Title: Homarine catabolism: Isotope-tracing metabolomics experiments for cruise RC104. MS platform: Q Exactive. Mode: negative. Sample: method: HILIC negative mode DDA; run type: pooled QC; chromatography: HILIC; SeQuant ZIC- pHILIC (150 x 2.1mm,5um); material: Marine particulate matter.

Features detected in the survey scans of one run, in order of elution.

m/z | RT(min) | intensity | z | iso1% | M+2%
159.0664 | 6.93 | 5.7e4 | - | - | -
118.0397 | 6.93 | 5.7e4 | - | - | -
99.0186 | 6.93 | 5.4e4 | - | - | -
124.0503 | 6.93 | 5.2e4 | - | - | -
150.0661 | 6.93 | 5.1e4 | - | - | -
147.0664 | 6.93 | 5.0e4 | - | - | -
186.0775 | 6.93 | 4.9e4 | - | - | -
108.0553 | 6.93 | 4.0e4 | - | - | -
96.0553 | 6.93 | 3.5e4 | - | - | -
93.0080 | 6.93 | 3.3e4 | - | - | -
172.0618 | 6.93 | 2.7e4 | - | - | -
198.0777 | 6.93 | 2.4e4 | - | - | -
134.0711 | 6.93 | 2.3e4 | - | - | -
113.0343 | 6.93 | 2.1e4 | - | - | -
116.0241 | 6.93 | 2.1e4 | - | - | -
90.0084 | 6.93 | 2.1e4 | - | - | -
119.0238 | 6.93 | 1.8e4 | - | - | -
146.0349 | 6.93 | 1.7e4 | - | - | -
94.0033 | 6.93 | 1.7e4 | - | - | -
161.0822 | 6.93 | 1.5e4 | - | - | -
107.0367 | 6.93 | 1.5e4 | - | - | -
61.0174 | 6.95 | 2.3e4 | - | - | -
160.9532 | 6.95 | 1.8e4 | - | - | -
136.8618 | 6.97 | 1.5e4 | - | - | -
157.0146 | 7.00 | 8.4e4 | - | - | -
98.9655 | 7.00 | 3.0e4 | - | - | -
61.0007 | 7.02 | 9.4e4 | - | - | -
68.0128 | 7.04 | 4.9e4 | - | - | -
61.0360 | 7.04 | 3.6e4 | - | - | -
123.0187 | 7.04 | 1.4e4 | - | - | -
211.7864 | 7.04 | 1.3e4 | - | - | -
157.0146 | 7.06 | 7.6e4 | - | - | -
61.0144 | 7.06 | 1.5e4 | - | - | -
159.0287 | 7.09 | 5.6e4 | - | - | -
211.2787 | 7.11 | 5.1e4 | - | - | -
133.0507 | 7.11 | 5.0e4 | - | - | -
140.9851 | 7.11 | 3.6e4 | - | - | -
129.0180 | 7.11 | 1.5e4 | - | - | -
61.1149 | 7.13 | 9.7e4 | - | - | -
212.8739 | 7.13 | 4.9e4 | - | - | -
212.1308 | 7.13 | 3.9e4 | - | - | -
61.0008 | 7.15 | 1.1e5 | - | - | -
94.0366 | 7.15 | 1.3e4 | - | - | -
180.9570 | 7.17 | 8.1e4 | 1 | 17 | -
94.9916 | 7.17 | 1.5e4 | - | - | -
211.0618 | 7.17 | 1.3e4 | - | - | -
61.0004 | 7.23 | 1.1e5 | - | - | -
96.9342 | 7.23 | 3.1e4 | - | - | -
117.0544 | 7.26 | 1.9e4 | - | - | -
160.9483 | 7.26 | 1.5e4 | - | - | -
127.8961 | 7.26 | 1.4e4 | - | - | -
141.0002 | 7.28 | 6.0e4 | - | - | -
189.0772 | 7.30 | 1.5e4 | - | - | -
131.0349 | 7.32 | 4.1e4 | - | - | -
246.9293 | 7.32 | 3.2e4 | - | - | -
156.9384 | 7.32 | 2.0e4 | - | - | -
199.0094 | 7.32 | 1.8e4 | - | - | -
235.9530 | 7.32 | 1.8e4 | - | - | -
281.2481 | 7.32 | 1.3e4 | - | - | -
88.0390 | 7.34 | 6.9e4 | - | - | -
104.9267 | 7.34 | 4.1e4 | - | - | -
262.9033 | 7.34 | 1.5e4 | - | - | -
125.8990 | 7.37 | 3.8e4 | - | - | -
98.9324 | 7.37 | 1.7e4 | - | - | -
199.0367 | 7.39 | 5.6e4 | - | - | -
141.0181 | 7.39 | 1.9e4 | - | - | -
139.9164 | 7.39 | 1.5e4 | - | - | -
145.0508 | 7.41 | 1.1e5 | - | - | -
92.0240 | 7.41 | 8.7e4 | - | - | -
82.0284 | 7.41 | 8.0e4 | - | - | -
65.0132 | 7.41 | 7.6e4 | - | - | -
107.0237 | 7.41 | 3.8e4 | - | - | -
212.1323 | 7.41 | 3.2e4 | - | - | -
113.0343 | 7.41 | 1.9e4 | - | - | -
198.0780 | 7.41 | 1.5e4 | - | - | -
132.0191 | 7.41 | 1.5e4 | - | - | -
165.0771 | 7.41 | 1.5e4 | - | - | -
107.0367 | 7.41 | 1.3e4 | - | - | -
65.9972 | 7.43 | 3.0e4 | - | - | -
182.9546 | 7.43 | 1.6e4 | - | - | -
61.0362 | 7.45 | 2.5e4 | - | - | -
155.0815 | 7.45 | 2.1e4 | - | - | -
96.9835 | 7.48 | 2.2e4 | - | - | -
61.0142 | 7.48 | 1.5e4 | - | - | -
93.0332 | 7.50 | 9.9e4 | - | - | -
96.9761 | 7.50 | 7.4e4 | - | - | -
136.8618 | 7.50 | 2.8e4 | - | - | -
107.9328 | 7.50 | 2.5e4 | - | - | -
141.9651 | 7.50 | 1.9e4 | - | - | -
145.0508 | 7.52 | 7.7e4 | - | - | -
105.9346 | 7.52 | 5.3e4 | - | - | -
156.9420 | 7.52 | 3.4e4 | - | - | -
172.0618 | 7.52 | 1.6e4 | - | - | -
103.9189 | 7.55 | 9.8e4 | - | - | -
106.9423 | 7.55 | 8.1e4 | - | - | -
121.0506 | 7.55 | 7.2e4 | - | - | -
148.0505 | 7.55 | 6.5e4 | - | - | -
133.0506 | 7.55 | 6.3e4 | - | - | -
129.9584 | 7.55 | 4.4e4 | - | - | -
159.8857 | 7.55 | 2.9e4 | - | - | -
127.0501 | 7.55 | 2.0e4 | - | - | -
80.0104 | 7.57 | 4.2e4 | - | - | -
222.9140 | 7.59 | 1.8e4 | - | - | -
212.0182 | 7.61 | 7.2e4 | - | - | -
146.0963 | 7.61 | 3.1e4 | - | - | -
212.0247 | 7.61 | 2.9e4 | - | - | -
181.9579 | 7.61 | 1.3e4 | - | - | -
96.9760 | 7.63 | 7.5e4 | - | - | -
268.0706 | 7.63 | 2.4e4 | - | - | -
211.7865 | 7.63 | 2.1e4 | - | - | -
111.0550 | 7.65 | 1.0e5 | - | - | -
120.0554 | 7.65 | 1.0e5 | - | - | -
134.0347 | 7.65 | 9.5e4 | - | - | -
136.0504 | 7.65 | 9.1e4 | - | - | -
123.0550 | 7.65 | 9.0e4 | - | - | -
131.0350 | 7.65 | 8.2e4 | - | - | -
110.0346 | 7.65 | 8.1e4 | - | - | -
68.0128 | 7.65 | 7.8e4 | - | - | -
133.0507 | 7.65 | 7.7e4 | - | - | -
163.0615 | 7.65 | 7.5e4 | - | - | -
118.0397 | 7.65 | 6.9e4 | - | - | -
124.0503 | 7.65 | 6.9e4 | - | - | -
138.0661 | 7.65 | 6.7e4 | - | - | -
61.0361 | 7.65 | 6.5e4 | - | - | -
147.0664 | 7.65 | 6.3e4 | - | - | -
122.0347 | 7.65 | 6.3e4 | - | - | -
148.0504 | 7.65 | 6.2e4 | - | - | -
95.0237 | 7.65 | 5.9e4 | - | - | -
130.0398 | 7.65 | 5.9e4 | - | - | -
171.0665 | 7.65 | 5.5e4 | - | - | -
157.0509 | 7.65 | 5.3e4 | - | - | -
159.0665 | 7.65 | 5.1e4 | - | - | -
97.0393 | 7.65 | 4.8e4 | - | - | -
96.0553 | 7.65 | 4.7e4 | - | - | -
114.0183 | 7.65 | 4.1e4 | - | - | -
173.0823 | 7.65 | 4.1e4 | - | - | -
108.0553 | 7.65 | 4.1e4 | - | - | -
90.0084 | 7.65 | 3.7e4 | - | - | -
175.0615 | 7.65 | 3.4e4 | - | - | -
149.0457 | 7.65 | 3.1e4 | - | - | -
108.0190 | 7.65 | 3.1e4 | - | - | -
93.0080 | 7.65 | 2.8e4 | - | - | -
212.1225 | 7.65 | 2.8e4 | - | - | -
121.0394 | 7.65 | 2.8e4 | - | - | -
146.0712 | 7.65 | 2.7e4 | - | - | -
93.0163 | 7.65 | 2.6e4 | - | - | -
189.0772 | 7.65 | 1.9e4 | - | - | -
112.9979 | 7.65 | 1.3e4 | - | - | -
211.2789 | 7.67 | 8.1e4 | - | - | -
212.8740 | 7.67 | 8.1e4 | - | - | -
283.6307 | 7.67 | 3.7e4 | - | - | -
61.9979 | 7.67 | 3.4e4 | - | - | -
157.0106 | 7.67 | 1.6e4 | - | - | -
135.0551 | 7.67 | 1.5e4 | - | - | -
211.2780 | 7.70 | 6.5e4 | - | - | -
212.0162 | 7.70 | 5.4e4 | - | - | -
61.0177 | 7.70 | 4.3e4 | - | - | -
61.0356 | 7.70 | 3.5e4 | - | - | -
211.0663 | 7.70 | 1.9e4 | - | - | -
91.9797 | 7.70 | 1.7e4 | - | - | -
92.0492 | 7.72 | 4.5e4 | - | - | -
61.0140 | 7.72 | 2.4e4 | - | - | -
63.9912 | 7.74 | 2.8e4 | - | - | -
135.0345 | 7.74 | 1.9e4 | - | - | -
134.9806 | 7.77 | 3.9e4 | - | - | -
61.0257 | 7.77 | 1.9e4 | - | - | -
235.9530 | 7.77 | 1.7e4 | - | - | -
141.0181 | 7.77 | 1.6e4 | - | - | -
141.0002 | 7.79 | 9.9e4 | - | - | -
212.0259 | 7.79 | 2.6e4 | - | - | -
61.0131 | 7.79 | 2.0e4 | - | - | -
212.0362 | 7.79 | 1.9e4 | - | - | -
139.9743 | 7.79 | 1.7e4 | - | - | -
199.0094 | 7.79 | 1.6e4 | - | - | -
212.1322 | 7.81 | 5.2e4 | - | - | -
215.0819 | 7.81 | 2.6e4 | - | - | -
71.0125 | 7.81 | 1.7e4 | - | - | -
116.8986 | 7.81 | 1.7e4 | - | - | -
61.0162 | 7.83 | 5.3e4 | - | - | -
212.3616 | 7.83 | 1.8e4 | - | - | -
102.0547 | 7.85 | 9.2e4 | - | - | -
61.0363 | 7.85 | 3.0e4 | - | - | -
101.0230 | 7.85 | 2.4e4 | - | - | -
136.8617 | 7.87 | 2.6e4 | - | - | -
173.0823 | 7.90 | 2.2e4 | - | - | -
94.9916 | 7.90 | 1.9e4 | - | - | -
198.0778 | 7.90 | 1.8e4 | - | - | -
101.0342 | 7.90 | 1.7e4 | - | - | -
227.2008 | 7.90 | 1.6e4 | - | - | -
132.8666 | 7.92 | 8.3e4 | - | - | -
105.9880 | 7.92 | 4.7e4 | - | - | -
146.0235 | 7.92 | 2.5e4 | - | - | -
140.9850 | 7.92 | 1.4e4 | - | - | -
177.0771 | 7.94 | 1.9e4 | - | - | -
119.0238 | 7.94 | 1.5e4 | - | - | -
131.0893 | 7.94 | 1.3e4 | - | - | -
172.9568 | 7.97 | 3.7e4 | - | - | -
76.9866 | 7.97 | 3.6e4 | - | - | -
160.0604 | 7.97 | 3.5e4 | - | - | -
258.0441 | 7.97 | 2.2e4 | - | - | -
218.0510 | 7.97 | 2.0e4 | - | - | -
161.0822 | 7.97 | 1.5e4 | - | - | -
107.0366 | 7.97 | 1.5e4 | - | - | -
139.0501 | 7.97 | 1.4e4 | - | - | -
98.0346 | 7.97 | 1.3e4 | - | - | -
157.0147 | 7.99 | 1.2e5 | - | - | -
96.9342 | 7.99 | 2.4e4 | - | - | -
266.0891 | 7.99 | 2.3e4 | - | - | -
138.0660 | 8.01 | 3.3e4 | - | - | -
159.0763 | 8.01 | 1.9e4 | - | - | -
116.8974 | 8.01 | 1.9e4 | - | - | -
100.0026 | 8.01 | 1.4e4 | - | - | -
158.0071 | 8.02 | 7.4e4 | - | - | -
133.0507 | 8.02 | 5.0e4 | - | - | -
144.9742 | 8.02 | 3.8e4 | - | - | -
129.0180 | 8.02 | 2.1e4 | - | - | -
103.0387 | 8.02 | 1.3e4 | - | - | -
102.9873 | 8.05 | 4.7e4 | - | - | -
209.9681 | 8.05 | 2.6e4 | - | - | -
157.0106 | 8.05 | 1.5e4 | - | - | -
109.0281 | 8.05 | 1.5e4 | - | - | -
61.1149 | 8.06 | 1.2e5 | - | - | -
141.0002 | 8.06 | 8.3e4 | - | - | -
106.9795 | 8.06 | 2.5e4 | - | - | -
150.0161 | 8.06 | 2.2e4 | - | - | -
98.9324 | 8.06 | 1.9e4 | - | - | -
336.3269 | 8.06 | 1.6e4 | - | - | -
134.8635 | 8.09 | 5.4e4 | - | - | -
161.0444 | 8.09 | 3.1e4 | - | - | -
125.9895 | 8.09 | 2.2e4 | - | - | -
134.0469 | 8.09 | 1.6e4 | - | - | -
164.9703 | 8.11 | 4.3e4 | - | - | -
212.1323 | 8.11 | 3.4e4 | - | - | -
144.0654 | 8.11 | 1.8e4 | - | - | -
204.9628 | 8.11 | 1.7e4 | - | - | -
168.0142 | 8.13 | 2.5e4 | - | - | -
146.9722 | 8.13 | 2.3e4 | - | - | -
122.9744 | 8.13 | 1.8e4 | - | - | -
115.0751 | 8.15 | 7.3e4 | - | - | -
79.9560 | 8.15 | 2.1e4 | - | - | -
222.9609 | 8.15 | 1.5e4 | - | - | -
170.9958 | 8.18 | 1.1e5 | - | - | -
139.0152 | 8.18 | 3.6e4 | - | - | -
107.9327 | 8.18 | 2.2e4 | - | - | -
148.0426 | 8.18 | 2.1e4 | - | - | -
136.8617 | 8.18 | 1.8e4 | - | - | -
143.9144 | 8.18 | 1.4e4 | - | - | -
135.0664 | 8.18 | 1.3e4 | - | - | -
211.7863 | 8.18 | 1.3e4 | - | - | -
267.0732 | 8.20 | 3.1e4 | - | - | -
235.9530 | 8.20 | 1.8e4 | - | - | -
222.9141 | 8.22 | 1.5e4 | - | - | -
94.9124 | 8.22 | 1.4e4 | - | - | -
111.0186 | 8.24 | 2.6e4 | - | - | -
96.9104 | 8.24 | 1.3e4 | - | - | -
139.0153 | 8.26 | 4.6e4 | - | - | -
71.0124 | 8.26 | 1.4e4 | - | - | -
110.0427 | 8.26 | 1.3e4 | - | - | -
145.0508 | 8.31 | 1.1e5 | - | - | -
131.0350 | 8.31 | 7.4e4 | - | - | -
61.1149 | 8.31 | 7.1e4 | - | - | -
122.0347 | 8.31 | 5.6e4 | - | - | -
110.0346 | 8.31 | 5.6e4 | - | - | -
130.0397 | 8.31 | 5.6e4 | - | - | -
150.0661 | 8.31 | 5.1e4 | - | - | -
95.0237 | 8.31 | 4.7e4 | - | - | -
159.0665 | 8.31 | 3.4e4 | - | - | -
66.0084 | 8.31 | 2.9e4 | - | - | -
125.0343 | 8.31 | 2.8e4 | - | - | -
90.0084 | 8.31 | 2.6e4 | - | - | -
189.0772 | 8.31 | 2.2e4 | - | - | -
135.0551 | 8.31 | 1.9e4 | - | - | -
76.9866 | 8.31 | 1.8e4 | - | - | -
173.0458 | 8.31 | 1.8e4 | - | - | -
133.0588 | 8.31 | 1.5e4 | - | - | -
135.0299 | 8.31 | 1.5e4 | - | - | -
163.0615 | 8.33 | 4.7e4 | - | - | -
157.0508 | 8.33 | 4.5e4 | - | - | -
162.0662 | 8.33 | 3.1e4 | - | - | -
141.9651 | 8.33 | 2.0e4 | - | - | -
116.0340 | 8.33 | 1.5e4 | - | - | -
165.0771 | 8.33 | 1.4e4 | - | - | -
157.0106 | 8.35 | 1.3e4 | - | - | -
134.8648 | 8.37 | 3.5e4 | - | - | -
95.9747 | 8.40 | 4.5e4 | - | - | -
155.9992 | 8.40 | 3.6e4 | - | - | -
142.9619 | 8.40 | 2.6e4 | - | - | -
194.0300 | 8.40 | 2.0e4 | - | - | -
164.0342 | 8.40 | 2.0e4 | - | - | -
136.0391 | 8.41 | 1.1e5 | - | - | -
172.9758 | 8.41 | 7.5e4 | - | - | -
114.9004 | 8.41 | 3.6e4 | - | - | -
238.9480 | 8.41 | 3.5e4 | - | - | -
136.8618 | 8.41 | 2.8e4 | - | - | -
92.9276 | 8.41 | 1.5e4 | - | - | -
116.0240 | 8.43 | 1.8e4 | - | - | -
146.0347 | 8.43 | 1.5e4 | - | - | -
146.0446 | 8.46 | 3.0e4 | - | - | -
345.1298 | 8.46 | 2.2e4 | - | - | -
119.0337 | 8.46 | 1.6e4 | - | - | -
322.9179 | 8.48 | 1.9e4 | - | - | -
154.0498 | 8.48 | 1.7e4 | - | - | -
257.9469 | 8.48 | 1.6e4 | - | - | -
173.9765 | 8.53 | 2.7e4 | - | - | -
162.0661 | 8.53 | 2.6e4 | - | - | -
116.8986 | 8.53 | 1.6e4 | - | - | -
216.0882 | 8.53 | 1.6e4 | - | - | -
133.0588 | 8.53 | 1.3e4 | - | - | -
131.0350 | 8.57 | 5.0e4 | - | - | -
256.9461 | 8.59 | 3.1e4 | - | - | -
212.0259 | 8.59 | 1.6e4 | - | - | -
136.8618 | 8.61 | 1.7e4 | - | - | -
242.0775 | 8.63 | 3.7e4 | - | - | -
203.0818 | 8.63 | 1.8e4 | - | - | -
188.9533 | 8.63 | 1.5e4 | - | - | -
106.9423 | 8.65 | 7.2e4 | - | - | -
214.0806 | 8.68 | 1.1e5 | - | - | -
131.0350 | 8.68 | 4.5e4 | - | - | -
156.9384 | 8.68 | 2.1e4 | - | - | -
230.9666 | 8.68 | 1.9e4 | - | - | -
100.9447 | 8.68 | 1.5e4 | - | - | -
161.0452 | 8.68 | 1.4e4 | - | - | -
211.9114 | 8.68 | 1.4e4 | - | - | -
272.9238 | 8.68 | 1.3e4 | - | - | -
61.1150 | 8.75 | 7.5e4 | - | - | -
211.2785 | 8.75 | 4.3e4 | - | - | -
178.8144 | 8.75 | 4.1e4 | - | - | -
176.0918 | 8.75 | 3.2e4 | - | - | -
174.9733 | 8.75 | 2.2e4 | - | - | -
198.9552 | 8.77 | 4.3e4 | - | - | -
137.0344 | 8.77 | 3.4e4 | - | - | -
135.9814 | 8.77 | 1.6e4 | - | - | -
192.9715 | 8.79 | 4.1e4 | - | - | -
176.8163 | 8.79 | 3.7e4 | - | - | -
61.0159 | 8.79 | 2.1e4 | - | - | -
190.0212 | 8.79 | 2.0e4 | - | - | -
190.9739 | 8.81 | 8.8e4 | - | - | -
212.0168 | 8.81 | 3.3e4 | - | - | -
258.9437 | 8.81 | 1.7e4 | - | - | -
151.0443 | 8.81 | 1.7e4 | - | - | -
158.9552 | 8.81 | 1.4e4 | - | - | -
134.9593 | 8.83 | 4.8e4 | - | - | -
160.8482 | 8.83 | 3.1e4 | - | - | -
211.0663 | 8.83 | 1.3e4 | - | - | -
206.9516 | 8.86 | 3.2e4 | - | - | -
212.1325 | 8.86 | 2.7e4 | - | - | -
90.0083 | 8.86 | 2.3e4 | - | - | -
158.8501 | 8.86 | 1.7e4 | - | - | -
202.0726 | 8.86 | 1.4e4 | - | - | -
133.0588 | 8.86 | 1.3e4 | - | - | -
165.8933 | 8.88 | 4.1e4 | - | - | -
107.0237 | 8.88 | 3.4e4 | - | - | -
133.0143 | 8.88 | 1.8e4 | - | - | -
131.0350 | 8.90 | 6.4e4 | - | - | -
167.8505 | 8.90 | 6.3e4 | - | - | -
163.8953 | 8.90 | 4.3e4 | - | - | -
146.0347 | 8.90 | 2.9e4 | - | - | -
187.0616 | 8.90 | 2.2e4 | - | - | -
215.0818 | 8.90 | 1.5e4 | - | - | -
268.0707 | 8.92 | 2.0e4 | - | - | -
300.6843 | 8.95 | 4.9e4 | - | - | -
252.8836 | 8.95 | 2.4e4 | - | - | -
206.1621 | 8.95 | 1.9e4 | - | - | -
147.0664 | 8.97 | 5.3e4 | - | - | -
63.9994 | 8.97 | 3.5e4 | - | - | -
100.0390 | 8.99 | 2.8e4 | - | - | -
310.6738 | 8.99 | 1.9e4 | - | - | -
198.0777 | 8.99 | 1.7e4 | - | - | -
120.0554 | 9.01 | 8.7e4 | - | - | -
157.0508 | 9.01 | 6.3e4 | - | - | -
207.8980 | 9.01 | 3.2e4 | - | - | -
144.9203 | 9.01 | 2.8e4 | - | - | -
160.0505 | 9.01 | 2.6e4 | - | - | -
68.0128 | 9.03 | 1.1e5 | - | - | -
111.0550 | 9.03 | 1.0e5 | - | - | -
131.0351 | 9.03 | 9.9e4 | - | - | -
299.6847 | 9.03 | 9.6e4 | - | - | -
123.0551 | 9.03 | 9.5e4 | - | - | -
134.0347 | 9.03 | 9.3e4 | - | - | -
148.0504 | 9.03 | 9.1e4 | - | - | -
150.0661 | 9.03 | 8.3e4 | - | - | -
122.0347 | 9.03 | 8.2e4 | - | - | -
121.0507 | 9.03 | 8.0e4 | - | - | -
124.0503 | 9.03 | 7.6e4 | - | - | -
133.0507 | 9.03 | 7.5e4 | - | - | -
171.0666 | 9.03 | 7.4e4 | - | - | -
163.0614 | 9.03 | 7.2e4 | - | - | -
159.0664 | 9.03 | 6.9e4 | - | - | -
118.0397 | 9.03 | 6.8e4 | - | - | -
138.0661 | 9.03 | 6.3e4 | - | - | -
110.0346 | 9.03 | 6.1e4 | - | - | -
65.9972 | 9.03 | 5.8e4 | - | - | -
95.0237 | 9.03 | 5.8e4 | - | - | -
162.0662 | 9.03 | 5.4e4 | - | - | -
61.0361 | 9.03 | 5.1e4 | - | - | -
97.0393 | 9.03 | 4.8e4 | - | - | -
98.0233 | 9.03 | 4.8e4 | - | - | -
134.0711 | 9.03 | 4.6e4 | - | - | -
186.0775 | 9.03 | 4.5e4 | - | - | -
114.0183 | 9.03 | 4.1e4 | - | - | -
